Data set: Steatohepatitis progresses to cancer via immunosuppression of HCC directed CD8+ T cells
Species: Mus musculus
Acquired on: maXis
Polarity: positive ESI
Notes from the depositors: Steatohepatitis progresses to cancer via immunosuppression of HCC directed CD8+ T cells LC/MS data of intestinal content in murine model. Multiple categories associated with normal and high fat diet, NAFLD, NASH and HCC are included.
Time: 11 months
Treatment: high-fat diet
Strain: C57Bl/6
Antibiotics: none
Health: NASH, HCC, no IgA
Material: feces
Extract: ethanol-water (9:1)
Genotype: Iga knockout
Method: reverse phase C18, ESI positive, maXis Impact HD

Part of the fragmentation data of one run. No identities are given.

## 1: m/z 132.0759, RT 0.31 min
86.094:68 90.053:14 132.076:100

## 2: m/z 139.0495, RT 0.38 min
95.058:2 109.021:1 121.038:21 121.065:1 139.049:100

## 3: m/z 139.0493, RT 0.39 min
95.057:4 98.001:1 116.986:1 121.039:18 122.041:2 139.049:100

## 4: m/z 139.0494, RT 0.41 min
95.061:2 121.040:19 122.040:2 137.043:1 139.050:100

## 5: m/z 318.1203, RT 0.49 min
86.095:8 116.069:5 119.045:4 123.043:6 130.084:7 132.099:9 136.074:31 137.045:100 146.151:5 147.075:4 147.111:7 165.055:27 182.082:59 183.079:4 190.077:4 200.106:6 202.084:4 255.008:6

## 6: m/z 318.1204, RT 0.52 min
86.095:9 91.075:5 123.042:16 129.098:7 136.076:20 137.045:100 138.048:8 143.116:6 147.115:5 165.055:30 171.111:4 182.079:60 184.085:6 189.123:16 283.143:4 301.147:5 316.136:5 316.184:6

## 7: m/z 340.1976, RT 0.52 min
86.094:24 132.101:100 133.104:9 159.026:12 205.119:4 274.096:4

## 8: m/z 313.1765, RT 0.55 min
86.094:8 119.046:6 123.043:8 132.100:36 136.076:44 147.043:6 165.054:19 182.081:100 183.084:11 247.242:7 265.250:6 296.113:6 311.296:11

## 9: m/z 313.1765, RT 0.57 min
86.093:7 95.082:4 119.052:4 123.043:16 132.101:36 136.075:51 137.074:4 147.043:14 165.055:55 166.057:4 182.081:100 183.083:15 247.245:10 265.251:8 266.257:5 296.111:10 311.292:20

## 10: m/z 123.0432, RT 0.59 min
95.014:5 95.048:46 96.045:4 119.966:5 123.043:100

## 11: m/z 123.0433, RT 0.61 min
79.038:3 94.078:6 95.048:11 116.069:5 123.043:100

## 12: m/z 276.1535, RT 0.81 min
86.094:99 104.052:48 127.040:53 129.107:93 131.086:100 138.054:75 148.999:55 150.064:67 157.091:48 159.025:57 159.078:88 171.114:99 226.093:65 237.125:80 258.135:95 259.105:53 262.071:61 262.815:56

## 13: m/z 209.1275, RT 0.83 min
84.079:22 86.092:29 116.000:12 124.074:11 140.141:11 147.035:13 152.950:10 158.089:11 175.119:40 176.119:14 191.013:11 191.069:12 193.015:15 194.084:10 197.128:20 200.070:18 200.123:100 207.003:10

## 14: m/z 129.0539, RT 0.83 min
84.078:10 86.954:15 88.948:9 129.054:100

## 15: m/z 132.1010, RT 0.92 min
86.094:95 87.025:5 87.102:11 98.873:4 99.021:4 103.053:44 107.950:5 132.100:100

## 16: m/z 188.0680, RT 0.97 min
84.082:7 86.095:53 97.965:6 118.966:5 129.100:20 131.970:7 143.116:34 144.079:5 144.100:7 145.957:9 147.111:11 159.107:7 159.955:6 164.110:11 176.049:8 180.129:10 186.124:13 188.065:100

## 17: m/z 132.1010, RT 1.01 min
77.037:4 84.960:9 86.094:100 87.099:6 103.052:34 104.055:12 130.091:4 132.102:68

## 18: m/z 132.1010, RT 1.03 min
86.095:63 87.100:5 90.053:5 102.059:5 102.967:3 103.053:47 104.054:3 132.101:100

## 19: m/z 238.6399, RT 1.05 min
116.072:20 130.088:21 135.047:19 136.075:97 140.072:44 147.104:19 154.067:21 160.110:21 165.058:60 166.087:22 173.128:23 173.144:21 182.083:100 183.085:19 191.022:34 193.100:23 235.961:23 237.086:59

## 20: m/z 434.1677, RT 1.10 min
137.045:100 138.050:6 269.088:14 432.254:5

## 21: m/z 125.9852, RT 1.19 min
84.958:100 98.974:8 102.963:6

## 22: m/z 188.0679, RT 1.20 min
84.078:2 86.094:20 116.984:3 118.086:7 122.995:3 132.101:20 133.103:2 141.007:2 142.000:3 143.117:41 143.148:2 147.109:2 158.103:3 164.988:2 169.102:2 177.981:2 179.114:3 188.070:100

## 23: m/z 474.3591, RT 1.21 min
120.079:48 166.085:100 167.090:10

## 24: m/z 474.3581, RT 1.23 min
120.079:45 121.084:8 149.058:4 166.086:100 167.090:13

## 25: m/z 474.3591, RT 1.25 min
120.079:49 121.080:5 166.086:100 167.087:11

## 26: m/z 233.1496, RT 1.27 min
84.040:12 84.957:4 86.094:27 87.099:9 101.057:4 130.092:5 132.101:23 144.976:5 149.986:7 150.965:6 157.089:4 158.011:5 187.145:12 192.979:12 209.969:5 209.990:5 215.141:4 233.152:100

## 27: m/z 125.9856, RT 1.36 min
84.958:100 98.995:4 102.970:14 103.953:4 106.993:4 125.985:13

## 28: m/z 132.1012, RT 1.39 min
86.094:100 132.100:97

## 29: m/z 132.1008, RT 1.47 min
86.094:100 87.103:13 90.056:4 112.024:8 121.965:6 132.101:84

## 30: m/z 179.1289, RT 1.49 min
84.078:12 86.094:77 98.971:17 118.090:12 120.013:15 120.076:30 132.078:14 134.993:12 138.066:12 139.012:14 151.075:10 153.974:13 155.116:13 156.128:29 159.941:12 160.093:10 166.089:9 179.128:100

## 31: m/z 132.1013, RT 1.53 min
86.094:100 132.100:90

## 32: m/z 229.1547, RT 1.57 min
84.042:12 84.079:24 86.093:7 101.105:9 129.104:13 130.085:10 143.114:6 155.115:5 158.090:9 187.109:12 187.142:5 194.057:5 196.069:6 208.135:4 208.198:5 210.127:7 212.093:11 229.157:100

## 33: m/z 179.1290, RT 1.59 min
86.094:100 87.095:5 91.053:7 115.069:5 116.068:6 119.049:11 128.071:5 129.100:5 130.086:14 136.949:6 140.078:5 144.103:5 147.110:17 157.127:8 170.060:5 171.065:6 175.117:4 179.129:96

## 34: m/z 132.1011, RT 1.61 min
85.080:3 86.095:61 90.054:3 113.959:3 132.102:100

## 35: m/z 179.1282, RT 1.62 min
84.076:7 86.094:100 88.036:9 91.051:20 98.973:7 112.109:8 114.088:9 119.048:20 121.059:10 132.043:9 132.077:7 145.189:8 147.027:7 162.110:9 173.103:9 175.950:8 175.976:8 179.125:54

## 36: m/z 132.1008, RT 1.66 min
86.094:68 90.899:4 95.049:6 113.963:7 132.101:100

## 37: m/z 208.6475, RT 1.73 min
84.077:20 86.094:38 116.075:5 120.081:6 126.023:6 129.101:100 130.085:19 130.102:11 136.080:4 143.117:20 147.111:65 148.114:5 157.098:23 158.100:5 171.113:10 175.116:6 180.137:21 186.121:5

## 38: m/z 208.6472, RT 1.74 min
84.078:14 86.094:32 101.107:5 120.080:13 129.101:100 130.085:14 130.108:7 143.117:30 147.111:34 148.112:6 149.062:7 157.097:18 171.111:6 175.121:12 180.138:12 186.122:7 199.144:5 207.112:6

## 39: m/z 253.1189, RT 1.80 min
84.078:23 86.094:42 110.067:10 120.080:73 121.080:8 129.103:20 130.084:9 147.113:18 149.060:7 166.086:68 175.120:11 183.110:8 207.114:27 235.110:13 236.107:9 243.139:7 244.166:8 253.120:100

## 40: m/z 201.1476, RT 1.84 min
86.094:100 87.097:7 116.069:9 156.114:7 158.090:7 175.117:44 188.069:4 199.181:8 201.148:78

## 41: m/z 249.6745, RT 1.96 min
86.094:100 87.096:7 116.070:4 129.101:4 130.097:5 140.083:4 158.092:6 175.120:56 176.121:6 199.180:81 200.184:17 227.175:38 228.178:5

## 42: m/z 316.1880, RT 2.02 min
84.079:23 86.094:94 116.069:36 118.084:19 120.079:26 129.100:55 130.085:21 132.102:18 175.118:19 185.093:24 197.125:18 215.139:100 229.154:43 265.142:22 314.167:28 314.205:77 314.685:23 316.188:66

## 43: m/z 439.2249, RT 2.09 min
86.094:4 110.070:6 116.070:4 136.076:4 143.116:17 171.113:28 199.112:5 212.103:5 215.140:15 227.102:11 354.173:100 354.675:30 355.174:8 364.204:4 389.696:5 437.207:5 437.235:4 439.225:32

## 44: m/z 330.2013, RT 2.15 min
84.078:16 86.094:76 110.069:11 116.068:28 120.078:24 129.100:37 136.075:22 171.113:18 175.120:19 187.143:33 195.085:10 201.102:14 215.137:20 229.154:36 243.136:15 286.181:13 328.188:12 330.204:100

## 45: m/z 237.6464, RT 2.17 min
84.078:6 86.093:100 87.096:7 116.068:10 120.078:8 129.101:17 130.083:9 132.079:6 140.102:6 147.113:23 158.090:13 159.093:16 170.055:6 175.119:38 223.142:7 232.138:6 236.095:12 236.132:7

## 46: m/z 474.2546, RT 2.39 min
86.095:42 120.075:16 129.101:53 147.078:18 157.099:20 201.122:36 229.116:20 244.094:20 272.121:18 357.173:27 385.207:28 456.246:20 466.243:19 471.227:19 471.749:19 472.233:19 472.279:35 474.257:100

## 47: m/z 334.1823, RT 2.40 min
84.078:32 86.094:84 116.072:31 120.079:55 129.103:25 132.103:30 136.074:21 147.112:21 173.130:41 187.144:51 188.072:36 201.123:86 215.140:76 219.134:37 233.150:71 314.205:29 332.217:100 334.178:52

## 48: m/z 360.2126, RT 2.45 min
86.094:85 102.052:13 116.068:24 120.080:39 129.100:16 132.103:30 136.073:22 143.118:18 189.123:28 201.123:42 215.140:24 229.118:100 229.149:13 243.132:85 245.127:13 246.150:18 261.143:21 360.209:70

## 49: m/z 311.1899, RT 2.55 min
84.078:13 86.095:91 110.070:41 120.079:33 129.103:21 136.062:33 157.134:100 158.137:17 162.039:28 162.104:12 166.060:21 185.128:30 207.125:17 235.117:24 265.254:17 309.131:18 309.171:14 309.688:11

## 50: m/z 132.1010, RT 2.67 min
86.094:100 113.970:5 132.101:64

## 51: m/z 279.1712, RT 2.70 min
86.095:23 120.079:100 121.082:9 166.085:5 233.167:5 279.173:64

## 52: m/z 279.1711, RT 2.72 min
86.094:51 87.095:9 120.080:100 121.082:14 129.105:4 132.102:4 166.086:17 279.172:77

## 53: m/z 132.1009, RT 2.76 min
86.095:100 87.098:5 90.055:9 115.049:4 132.100:88

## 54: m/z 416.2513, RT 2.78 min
84.080:24 86.094:100 116.067:29 120.079:46 129.099:38 136.076:23 143.118:34 155.083:34 161.092:35 175.120:22 189.089:29 203.139:18 213.162:20 227.176:22 229.158:17 285.152:18 407.748:17 416.252:52

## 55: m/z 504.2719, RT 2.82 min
86.095:49 120.079:19 129.064:11 129.100:40 136.075:100 147.114:11 159.092:15 167.082:14 212.102:16 215.141:13 258.111:11 294.182:11 334.175:30 337.693:13 418.718:17 501.306:21 502.290:17 504.273:51

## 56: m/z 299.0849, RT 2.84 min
84.078:6 86.094:23 116.066:6 120.077:9 129.060:6 129.101:6 132.053:6 213.053:11 214.056:6 221.108:6 222.115:10 223.127:7 255.095:34 257.259:6 279.126:6 289.172:7 297.183:10 299.087:100

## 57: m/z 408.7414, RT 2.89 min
86.094:100 120.079:53 129.101:30 131.116:17 132.100:22 166.086:23 215.141:23 231.113:14 242.149:65 243.136:50 248.102:25 265.130:16 277.115:14 293.129:25 389.214:17 406.225:15 407.232:27 408.743:60

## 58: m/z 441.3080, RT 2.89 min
86.094:35 116.071:28 120.078:15 129.100:24 136.074:12 185.164:12 187.144:10 195.152:13 211.144:11 215.140:16 229.154:65 230.113:13 230.159:9 261.159:16 298.251:18 326.245:24 439.285:14 441.310:100

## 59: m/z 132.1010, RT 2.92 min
86.094:100 90.054:5 113.961:6 132.102:93

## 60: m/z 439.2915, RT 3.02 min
86.093:17 116.068:17 120.080:34 183.150:24 201.123:8 211.144:22 215.141:12 229.155:100 230.154:11 324.228:10 326.205:15 428.264:11 430.486:8 436.755:7 437.189:9 437.245:12 437.764:8 439.295:58

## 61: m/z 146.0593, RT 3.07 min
91.050:4 102.054:7 117.057:11 118.063:93 130.051:5 130.087:5 146.058:100

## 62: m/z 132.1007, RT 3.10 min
86.094:67 87.097:7 113.963:3 122.020:6 132.101:100

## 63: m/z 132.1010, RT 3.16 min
86.094:71 87.099:4 90.053:5 91.040:5 100.991:6 132.101:100

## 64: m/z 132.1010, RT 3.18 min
86.095:79 114.965:3 132.100:100

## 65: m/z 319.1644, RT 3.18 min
86.094:17 120.078:15 132.103:10 146.060:9 178.090:9 196.095:13 213.104:10 227.120:9 241.098:9 246.133:20 247.142:25 257.164:40 258.173:9 283.114:12 301.116:13 301.156:58 302.153:13 319.167:100

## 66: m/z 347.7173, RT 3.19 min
86.094:100 87.098:5 110.070:21 120.079:4 132.101:80 157.132:5 178.134:15 185.123:4 203.140:29 223.157:30 233.143:8 251.152:35 252.152:5 268.178:8 282.169:34 302.160:6 344.172:8 347.720:4

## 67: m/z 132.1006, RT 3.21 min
86.094:99 87.099:5 90.054:5 132.101:100

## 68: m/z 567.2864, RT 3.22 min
86.093:9 116.071:11 120.078:12 136.075:100 193.097:9 215.138:9 221.091:10 235.118:23 236.123:9 237.126:10 265.119:24 293.116:25 340.194:12 437.249:28 564.320:9 564.937:9 565.272:9 567.287:92

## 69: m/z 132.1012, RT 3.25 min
86.066:4 86.094:70 132.100:100

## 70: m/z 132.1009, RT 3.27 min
86.094:79 113.965:5 132.101:100

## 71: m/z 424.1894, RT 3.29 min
84.043:4 86.095:18 116.071:5 120.079:5 121.084:4 124.074:14 129.100:9 138.091:5 162.094:5 166.088:5 180.102:100 181.105:11 196.128:5 303.171:83 304.173:5 330.696:6 331.195:5 422.176:10

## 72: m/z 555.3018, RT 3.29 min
86.095:100 116.069:68 120.080:69 129.102:50 147.109:45 159.094:39 180.099:32 200.103:43 200.143:32 213.126:46 215.142:98 228.133:35 229.117:35 229.154:54 328.226:33 455.755:42 456.261:33 552.277:35

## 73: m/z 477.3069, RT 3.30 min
86.094:47 120.079:6 155.081:10 199.181:51 200.181:6 218.151:6 227.175:100 228.179:8 284.126:24 307.682:9 340.259:41 341.265:9 364.221:30 364.724:9 397.211:10 468.246:6 475.293:6 477.305:97

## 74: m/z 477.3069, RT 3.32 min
86.094:58 120.080:6 147.113:7 155.081:16 199.180:52 200.183:9 218.151:8 227.175:100 228.176:13 284.124:23 340.261:45 341.266:8 364.222:27 364.725:10 397.208:9 468.246:6 475.299:6 477.306:97
